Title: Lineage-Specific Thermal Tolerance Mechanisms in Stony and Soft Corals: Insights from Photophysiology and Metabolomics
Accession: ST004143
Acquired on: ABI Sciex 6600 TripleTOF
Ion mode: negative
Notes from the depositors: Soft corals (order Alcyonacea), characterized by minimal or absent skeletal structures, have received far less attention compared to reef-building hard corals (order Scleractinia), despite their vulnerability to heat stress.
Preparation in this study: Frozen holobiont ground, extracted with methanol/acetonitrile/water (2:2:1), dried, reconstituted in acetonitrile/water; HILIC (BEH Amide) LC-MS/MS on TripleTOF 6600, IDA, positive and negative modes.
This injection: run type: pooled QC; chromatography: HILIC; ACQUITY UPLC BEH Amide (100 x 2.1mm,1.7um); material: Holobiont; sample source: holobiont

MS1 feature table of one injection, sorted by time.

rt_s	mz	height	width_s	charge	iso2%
586	114.020	1.6e6	11	-	-
586	101.024	6.3e5	21	-	-
587	93.009	1.5e6	5	-	-
587	164.035	9.6e5	108	-	-
588	227.006	6.7e5	96	-	-
589	141.017	4.6e6	54	-	-
589	72.009	7.8e5	246	-	-
589	110.036	3.1e6	6	-	-
589	98.025	2.2e6	11	-	-
589	79.030	1.7e6	22	-	-
589	108.020	1.3e6	7	-	-
590	173.958	4.1e6	15	1	-
590	115.051	2.4e6	7	-	-
590	233.924	1.8e6	12	-	-
590	113.036	1.5e6	8	-	-
590	128.968	1.3e6	6	-	-
590	370.869	7.9e5	12	1	22
590	122.036	7.9e5	6	-	-
591	232.925	1.1e7	13	-	-
591	166.984	3.8e6	13	-	-
591	109.004	1.3e6	7	-	-
591	244.961	9.0e5	14	-	-
591	82.041	4.7e6	6	-	-
591	292.891	4.4e6	13	-	-
591	174.955	2.7e6	15	-	-
591	134.000	1.4e6	6	-	-
591	310.902	1.2e6	11	-	-
592	92.025	1.0e7	13	-	-
592	126.970	4.9e6	7	-	-
592	112.015	2.4e6	9	-	-
592	155.947	2.0e6	14	-	-
592	208.935	1.4e6	16	-	-
592	304.928	8.1e5	11	-	-
593	196.994	3.0e6	16	-	-
593	234.922	1.2e6	13	-	-
593	293.891	9.8e5	11	-	-
593	178.984	7.7e5	16	-	-
593	232.979	6.5e5	13	-	-
593	294.888	6.4e5	12	1	-
593	128.967	1.8e6	3	-	-
594	256.961	8.4e5	16	-	-
594	172.954	7.9e5	7	-	-
595	89.014	1.4e6	5	-	-
595	122.000	9.7e5	7	-	-
595	286.911	6.7e5	13	-	-
596	79.030	5.4e6	6	-	-
596	110.036	3.1e6	16	-	-
597	94.981	2.6e6	12	-	-
597	116.025	2.4e6	4	-	-
597	82.041	5.0e6	10	-	-
597	109.041	1.9e6	56	-	-
598	118.005	1.8e6	10	-	-
598	246.981	6.6e5	13	-	-
599	92.025	1.2e7	7	-	-
599	126.970	6.8e6	7	-	-
599	98.025	2.9e6	9	-	-
599	115.051	2.4e6	4	-	-
599	105.046	1.6e6	8	-	-
599	86.000	2.5e6	3	-	-
600	112.015	2.5e6	4	-	-
601	95.025	1.7e6	33	-	-
601	254.961	7.2e5	19	-	-
601	92.025	1.4e7	3	-	-
601	106.041	5.4e6	14	-	-
601	86.000	3.0e6	7	-	-
602	93.009	4.4e6	12	-	-
602	105.046	2.1e6	3	-	-
603	112.015	2.3e6	4	-	-
604	98.025	3.1e6	9	-	-
605	82.041	4.1e6	3	-	-
607	405.278	1.4e6	3	-	-
607	486.250	8.8e5	5	-	-
607	194.940	6.6e5	17	-	-
608	83.025	1.2e7	12	-	-
608	126.970	1.0e7	9	-	-
608	93.009	7.0e6	6	-	-
608	82.041	5.0e6	10	-	-
609	105.046	3.8e6	8	-	-
609	76.970	1.6e6	12	-	-
609	336.899	1.5e6	17	-	-
609	358.880	6.3e5	13	-	-
610	109.041	2.6e6	11	-	-
610	108.009	6.3e5	14	-	-
610	93.009	7.8e6	3	-	-
610	99.020	7.3e6	3	-	-
611	126.970	1.2e7	3	-	-
612	87.020	1.1e7	33	-	-
612	106.041	9.0e6	10	-	-
612	89.014	6.3e6	11	-	-
612	117.021	2.2e6	13	-	-
612	94.030	8.8e5	33	-	-
612	134.047	7.8e5	52	-	-
613	82.030	3.8e6	28	-	-
613	105.046	4.8e6	5	1	-
613	110.036	3.3e6	5	1	-
613	93.046	1.1e6	26	-	-
613	119.061	7.3e5	32	-	-
613	272.883	6.8e5	5	-	-
613	161.036	6.7e5	17	-	-
614	99.020	8.3e6	15	-	-
614	159.020	9.0e5	15	-	-
614	258.921	2.4e6	14	-	-
614	339.927	6.7e5	7	-	-
615	83.025	1.3e7	5	-	-
615	121.004	2.4e6	12	-	-
616	93.009	1.1e7	5	-	-
616	94.981	1.1e7	10	-	-
616	106.005	2.4e6	13	-	-
616	276.932	1.4e6	12	-	-
616	81.046	8.6e5	23	-	-
617	105.046	3.8e6	23	-	-
618	93.009	1.1e7	9	-	-
618	83.025	1.2e7	4	-	-
618	76.970	3.2e6	9	-	-
619	74.004	1.5e6	75	-	-
620	122.000	5.7e6	11	-	-
621	209.057	3.1e6	3	-	-
621	86.000	2.8e6	25	-	-
621	107.036	2.7e6	62	-	-
621	120.057	2.4e6	21	-	-
622	106.041	9.3e6	13	-	-
624	254.031	6.8e5	45	-	-
624	90.010	1.2e7	6	-	-
625	135.031	8.2e6	90	-	-
626	128.968	9.4e6	31	-	-
626	122.000	7.0e6	9	-	-
626	103.015	6.1e6	5	-	-
626	121.004	3.4e6	11	-	-
629	90.010	1.2e7	11	-	-
629	135.945	1.1e7	13	1	-
629	99.020	8.0e6	5	-	-
629	121.004	3.5e6	12	-	-
629	139.938	6.4e5	27	-	-
630	305.820	9.2e5	25	-	-
632	109.004	6.6e6	40	-	-
632	137.941	4.7e6	28	1	-
632	110.036	3.4e6	19	-	-
632	385.125	6.7e5	27	-	-
632	103.015	6.3e6	9	-	-
632	377.804	1.2e6	27	-	-
633	106.041	9.8e6	8	-	-
633	122.000	6.4e6	9	-	-
633	188.398	2.7e6	22	2	-
633	110.000	2.4e6	35	-	-
634	93.009	9.0e6	10	-	-
634	136.943	2.5e6	31	-	-
634	304.812	1.1e6	22	-	-
634	134.895	6.2e5	18	-	-
636	116.934	8.1e5	21	-	-
636	109.942	6.2e5	20	-	-
637	99.020	8.4e6	3	-	-
637	103.015	6.9e6	14	-	-
639	110.036	3.7e6	14	-	-
640	110.940	3.7e6	32	-	-
640	106.041	9.7e6	5	-	-
640	105.046	3.4e6	5	-	-
641	93.009	9.8e6	3	-	-
642	99.020	8.6e6	4	-	-
642	85.006	1.2e6	5	-	-
644	112.015	3.0e6	34	-	-
646	87.020	8.8e6	24	-	-
648	94.981	7.4e6	24	-	-
649	79.030	1.2e7	21	-	-
649	93.009	1.0e7	13	-	-
649	82.041	4.4e6	21	-	-
649	82.030	3.3e6	11	-	-
650	112.015	3.5e6	4	-	-
651	105.046	3.3e6	11	-	-
652	103.015	7.0e6	7	-	-
653	99.020	8.9e6	6	-	-
653	112.015	3.3e6	27	-	-
654	82.041	4.7e6	5	-	-
655	79.030	1.2e7	10	-	-
655	106.041	9.9e6	13	-	-
655	82.030	3.0e6	11	-	-
656	122.000	5.0e6	5	-	-
656	87.020	1.1e7	34	-	-
657	82.041	4.8e6	11	1	-
657	110.036	4.1e6	13	-	-
659	103.015	7.5e6	8	-	-
664	79.030	1.0e7	12	-	-
664	93.009	1.0e7	9	-	-
666	82.030	2.8e6	6	-	-
666	122.000	6.5e6	10	-	-
667	103.015	8.3e6	7	-	-
668	110.036	3.9e6	13	-	-
669	128.968	9.3e6	28	-	-
669	99.020	9.0e6	8	-	-
670	90.010	1.1e7	9	-	-
670	82.030	2.9e6	4	-	-
672	90.010	9.7e6	3	-	-
672	93.009	8.7e6	4	-	-
674	85.001	6.1e5	13	-	-
675	99.020	9.1e6	8	-	-
675	121.004	3.6e6	34	-	-
676	128.968	9.3e6	9	-	-
676	90.010	1.2e7	10	-	-
679	93.009	9.4e6	7	-	-
679	122.000	6.5e6	13	-	-
680	79.030	9.4e6	8	-	-
